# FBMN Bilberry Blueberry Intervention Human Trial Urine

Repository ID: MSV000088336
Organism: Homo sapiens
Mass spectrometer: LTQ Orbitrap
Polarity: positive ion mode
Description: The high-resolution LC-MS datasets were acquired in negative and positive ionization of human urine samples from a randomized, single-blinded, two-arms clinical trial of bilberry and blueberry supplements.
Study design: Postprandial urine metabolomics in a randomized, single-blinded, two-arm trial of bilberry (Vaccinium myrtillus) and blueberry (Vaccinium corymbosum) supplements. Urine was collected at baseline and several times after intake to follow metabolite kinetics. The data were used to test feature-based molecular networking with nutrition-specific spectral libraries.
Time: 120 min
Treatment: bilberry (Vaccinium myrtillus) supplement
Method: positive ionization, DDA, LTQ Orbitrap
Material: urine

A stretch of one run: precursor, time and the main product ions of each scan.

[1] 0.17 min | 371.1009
Small, <5%	143.055, 169.042, 226.193, 232.136, 244.101
Medium, 5-25%	123.082, 128.828, 128.860, 128.871, 128.903, 128.926, 128.936, 128.968, 129.011, 129.016, 129.028, 143.032, 168.146, 173.068, 184.783, 192.777, 192.809, 250.206, 262.730, 279.842, 280.127, 307.678, 312.858, 318.296, 341.317, 341.418, 343.156, 353.233, 353.274
Large, >25%	341.379, 355.069

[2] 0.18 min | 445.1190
Small, <5%	239.829
Medium, 5-25%	115.001, 128.855, 128.863, 128.887, 128.898, 128.921, 128.929, 128.952, 128.998, 129.008, 143.033, 157.167, 192.797, 195.080, 229.109, 230.029, 262.737, 318.176, 318.291, 341.018, 343.164, 359.026
Large, >25%	341.385, 429.088

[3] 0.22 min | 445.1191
Medium, 5-25%	128.872, 128.879, 128.889, 128.903, 128.948, 128.964, 128.974, 129.004, 129.075, 143.040, 144.884, 170.983, 191.777, 192.805, 192.889, 192.991, 193.068, 262.730, 301.725, 307.701, 318.373, 341.017, 341.736, 343.158, 399.354
Large, >25%	341.396, 429.088

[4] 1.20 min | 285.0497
Small, <5%	96.950, 129.004, 129.010, 147.914, 156.148, 156.980, 158.197, 158.885, 192.910, 192.926, 264.954, 271.196
Medium, 5-25%	70.921, 128.923, 128.935, 128.955, 128.980, 128.995, 129.038, 143.033, 192.780, 192.832, 192.848, 262.731
Large, >25%	177.067

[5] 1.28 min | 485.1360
Small, <5%	128.942, 129.030, 129.091, 143.052, 168.145, 170.975, 191.781, 192.942, 240.081, 265.167, 318.680, 318.858, 341.262, 348.930, 353.255, 441.916, 480.730
Medium, 5-25%	128.964, 128.987, 129.021, 129.051, 143.035, 173.093, 177.032, 191.768, 192.787, 192.864, 235.019, 262.728, 341.334, 343.155, 467.072, 474.927, 480.792
Large, >25%	298.052, 341.375

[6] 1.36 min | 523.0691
Small, <5%	152.906, 155.075, 156.980, 168.149, 168.185, 184.078, 192.854, 192.866, 192.979, 195.992, 236.818, 287.168, 353.202, 416.353, 452.906, 497.826, 507.965
Medium, 5-25%	143.033, 165.054, 191.767, 192.788, 192.821, 192.899, 192.957, 262.733, 318.727, 341.343, 343.165, 466.939, 467.081, 474.928
Large, >25%	182.081, 341.394, 443.111

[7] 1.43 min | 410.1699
Small, <5%	128.941, 128.959, 128.984, 128.996, 129.037, 143.034, 192.782, 192.858, 262.737, 267.104, 343.169, 348.929, 353.204
Medium, 5-25%	216.159, 235.119, 253.129, 277.092, 341.363
Large, >25%	234.170, 295.103, 392.156

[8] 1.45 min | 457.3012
Small, <5%	128.936, 192.874, 193.012, 195.880, 237.819, 279.965, 353.213, 372.693
Medium, 5-25%	128.969, 128.980, 129.000, 129.013, 129.046, 129.063, 129.091, 129.101, 129.143, 143.034, 168.151, 191.769, 192.768, 192.798, 192.835, 192.852, 192.915, 192.932, 192.953, 262.738, 281.074, 318.797, 341.053, 341.328, 343.167, 348.932
Large, >25%	229.154, 341.377

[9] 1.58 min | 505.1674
Medium, 5-25%	128.943, 128.952, 128.968, 128.994, 129.005, 129.026, 129.037, 129.049, 129.060, 129.090, 129.104, 129.118, 143.026, 143.052, 156.973, 168.150, 173.090, 192.779, 192.802, 192.879, 192.905, 203.081, 221.092, 262.734, 318.730, 341.363, 343.161, 348.923, 353.250, 383.437, 474.923, 480.782
Large, >25%	153.040, 285.082, 341.329, 467.079

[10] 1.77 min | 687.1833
Small, <5%	190.024, 226.851, 226.868, 248.212, 276.221, 280.756, 501.142, 503.355
Medium, 5-25%	191.769, 192.788, 192.805, 192.846, 192.881, 192.930, 192.950, 262.737, 307.686, 318.807, 343.165, 348.952, 467.083, 474.955, 572.135, 624.586, 672.602
Large, >25%	189.038, 341.378, 355.087, 521.136

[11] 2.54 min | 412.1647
Medium, 5-25%	129.028, 129.042, 129.056, 129.084, 129.090, 129.099, 129.111, 129.124, 129.155, 143.030, 168.153, 192.774, 192.800, 192.827, 192.855, 192.900, 192.963, 231.120, 236.090, 262.738, 268.084, 284.130, 307.674, 318.759, 318.827, 324.148, 341.256, 341.316, 343.170, 348.927, 370.156, 384.171
Large, >25%	249.134, 283.122, 341.369, 394.156

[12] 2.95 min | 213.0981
Medium, 5-25%	53.994, 53.998, 54.001, 54.010, 54.012, 54.013, 54.020, 54.023, 54.030, 54.035, 54.038, 54.040, 54.051, 54.055, 54.058, 54.062, 54.066, 54.070, 54.077, 54.082, 70.921, 129.006, 129.032, 129.071, 129.086, 143.027, 190.974, 191.009, 192.792, 192.847, 192.863, 192.924
Large, >25%	54.006, 54.017, 54.026, 185.102

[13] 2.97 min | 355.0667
Small, <5%	94.957, 128.953, 128.966, 128.977, 129.023, 129.096, 129.136, 156.971, 192.780, 192.887, 193.033, 204.843, 221.260, 262.802, 318.720, 341.254, 341.308, 341.418, 348.927
Medium, 5-25%	128.994, 129.048, 143.024, 192.797, 192.872, 262.734, 263.075, 266.998, 268.977, 291.072, 309.082, 327.092, 337.076, 341.364, 343.163
Large, >25%	197.066, 285.009

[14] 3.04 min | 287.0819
Small, <5%	70.921, 88.963, 120.036, 129.021, 129.032, 129.072, 129.101, 130.049, 184.041, 191.106, 192.843, 192.902, 192.919, 192.957, 241.118, 241.155, 269.148
Medium, 5-25%	128.956, 128.966, 128.988, 128.998, 129.056, 143.028, 192.795, 192.826, 192.874, 259.074, 262.738, 269.112, 270.097
Large, >25%	177.067

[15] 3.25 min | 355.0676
Small, <5%	129.071, 129.117, 129.123, 201.767, 211.901, 221.808, 235.264
Medium, 5-25%	128.965, 129.008, 129.041, 129.064, 129.090, 129.107, 143.022, 168.153, 192.806, 192.841, 192.887, 192.918, 192.935, 192.968, 240.126, 262.738, 268.977, 318.659, 318.759, 341.237, 341.296, 341.381, 343.167, 348.888, 348.934
Large, >25%	266.998, 285.009, 341.341

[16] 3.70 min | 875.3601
Small, <5%	281.744, 326.372, 338.652, 372.457, 377.912, 399.259, 655.581, 672.315
Medium, 5-25%	262.737, 274.092, 318.374, 343.169, 348.920, 467.089, 474.918, 566.256, 572.138, 624.077, 672.609, 683.876, 857.352
Large, >25%	341.352, 366.139, 422.212, 584.265, 657.232, 854.670

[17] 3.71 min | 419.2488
Small, <5%	107.068, 128.910, 128.920, 128.930, 128.979, 128.988, 129.031, 129.041, 170.972, 192.817, 208.061, 262.745, 303.233, 307.685, 318.372, 318.724, 330.738, 341.237, 348.926, 353.212, 383.244
Medium, 5-25%	128.888, 128.899, 128.962, 143.035, 191.092, 191.769, 192.095, 192.774, 192.850, 193.102, 341.353, 343.172
Large, >25%	210.128

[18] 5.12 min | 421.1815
Small, <5%	128.907, 128.928, 128.958, 128.976, 128.983, 129.002, 129.075, 129.158, 168.151, 168.844, 192.796, 192.819, 192.843, 192.972, 241.141, 245.085, 262.800, 286.107, 307.679, 341.269, 341.327, 353.206, 375.162, 383.851
Medium, 5-25%	128.916, 129.031, 143.035, 191.770, 262.739, 292.158, 341.378, 343.166
Large, >25%	199.096, 363.162

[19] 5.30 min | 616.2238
Medium, 5-25%	156.992, 191.781, 192.817, 192.840, 192.894, 192.918, 235.108, 240.269, 262.739, 318.269, 341.295, 343.170, 348.932, 371.131, 389.145, 407.154, 444.176, 474.947, 580.214
Large, >25%	341.352, 417.140, 435.150, 467.089, 572.165, 598.210

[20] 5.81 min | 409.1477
Small, <5%	128.866, 128.943, 141.159, 165.054, 168.145, 168.154, 192.891, 192.901, 192.971, 256.317, 285.028, 299.865, 318.333, 318.953, 331.961, 341.323, 403.481
Medium, 5-25%	128.920, 128.931, 128.953, 128.964, 128.996, 129.014, 129.065, 143.036, 147.044, 191.771, 233.078, 262.723, 343.150, 348.916
Large, >25%	233.117, 341.373

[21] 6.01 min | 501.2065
Small, <5%	128.906, 128.948, 128.998, 129.044, 129.074, 129.087, 192.842, 192.918, 192.975, 215.265, 243.733, 348.927, 353.189, 439.174
Medium, 5-25%	128.919, 128.926, 128.964, 129.011, 143.027, 192.823, 247.133, 262.732, 318.801, 325.138, 325.176, 341.297, 341.388, 343.160, 467.078, 474.925
Large, >25%	265.143, 341.343, 423.163

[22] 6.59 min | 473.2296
Small, <5%	129.012, 146.075, 170.983, 192.769, 255.839, 263.836, 282.054, 348.944, 455.180
Medium, 5-25%	128.920, 128.946, 128.988, 129.001, 129.043, 143.037, 156.983, 168.155, 191.773, 192.802, 192.829, 262.739, 307.686, 310.785, 341.292, 341.392, 343.171, 353.214, 467.091
Large, >25%	297.167

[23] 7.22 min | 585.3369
Small, <5%	253.196, 262.723, 271.205, 283.205, 343.152, 409.267, 415.246, 467.061, 471.237, 572.120
Medium, 5-25%	295.205, 313.216, 341.372
Large, >25%	301.216, 319.226, 331.226, 349.237, 489.247, 507.257, 525.268

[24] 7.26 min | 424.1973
Small, <5%	128.925, 128.936, 128.976, 129.010, 129.016, 129.036, 129.091, 153.127, 156.978, 168.148, 172.791, 185.127, 192.772, 192.803, 192.834, 192.853, 195.137, 204.225, 258.842, 279.209, 307.676, 318.665, 318.770, 353.198
Medium, 5-25%	128.949, 128.991, 143.034, 213.147, 262.730, 341.371, 343.155, 407.171
Large, >25%	231.141, 248.167

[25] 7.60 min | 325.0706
Medium, 5-25%	122.027, 128.928, 128.932, 128.959, 128.975, 128.999, 129.034, 129.055, 129.070, 129.100, 129.121, 129.132, 129.146, 143.041, 143.822, 168.161, 191.777, 192.767, 192.788, 192.808, 192.871, 192.893, 192.947, 192.966, 193.066, 262.749, 265.140, 278.709, 279.012, 279.311, 283.008, 307.009, 307.693, 318.738
Large, >25%	164.037, 196.028

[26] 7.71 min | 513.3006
Small, <5%	147.117, 156.976, 161.133, 168.150, 257.125, 277.247, 307.674, 318.826, 346.289, 348.954, 353.193, 384.218
Medium, 5-25%	143.029, 192.799, 192.857, 192.935, 193.011, 213.162, 249.184, 262.733, 267.158, 318.710, 341.397, 343.159, 378.264, 394.295, 426.267, 452.280, 454.222, 467.079, 474.961
Large, >25%	189.163, 203.179, 231.174, 333.206, 392.279

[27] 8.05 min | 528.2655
Small, <5%	168.037, 173.077, 181.834, 192.894, 192.908, 237.289, 263.890, 306.265, 324.281, 385.853, 474.883
Medium, 5-25%	143.026, 168.152, 170.985, 173.060, 192.791, 192.830, 192.856, 192.872, 192.935, 192.954, 262.739, 297.182, 318.836, 343.167, 353.185, 448.307, 467.088, 474.951
Large, >25%	341.408, 430.294, 480.723

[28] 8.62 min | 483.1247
Medium, 5-25%	129.006, 129.019, 129.030, 129.047, 129.072, 129.087, 129.105, 129.121, 129.151, 129.167, 143.030, 168.147, 170.976, 192.785, 192.805, 192.851, 192.875, 192.898, 192.951, 193.058, 193.123, 203.233, 262.729, 286.159, 305.337, 307.674, 317.092, 318.819, 343.161, 348.932, 353.199, 367.107, 474.933
Large, >25%	307.094, 341.379, 467.074

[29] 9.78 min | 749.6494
Small, <5%	276.299, 283.293, 287.024, 307.663, 318.341, 348.943, 353.182, 383.831, 434.682, 474.954, 577.625, 624.071, 624.464
Medium, 5-25%	262.729, 341.401, 343.157, 467.074, 572.097, 672.585
Large, >25%	375.329

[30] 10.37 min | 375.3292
Small, <5%	100.130, 128.998, 129.033, 129.076, 192.769, 192.903, 229.216, 262.757, 292.900, 294.205, 295.854, 305.832, 318.306, 321.055, 341.421, 343.136, 348.918, 353.197
Medium, 5-25%	128.919, 128.948, 128.964, 129.014, 143.030, 192.823, 192.846, 211.205, 262.737, 343.168
Large, >25%	313.237
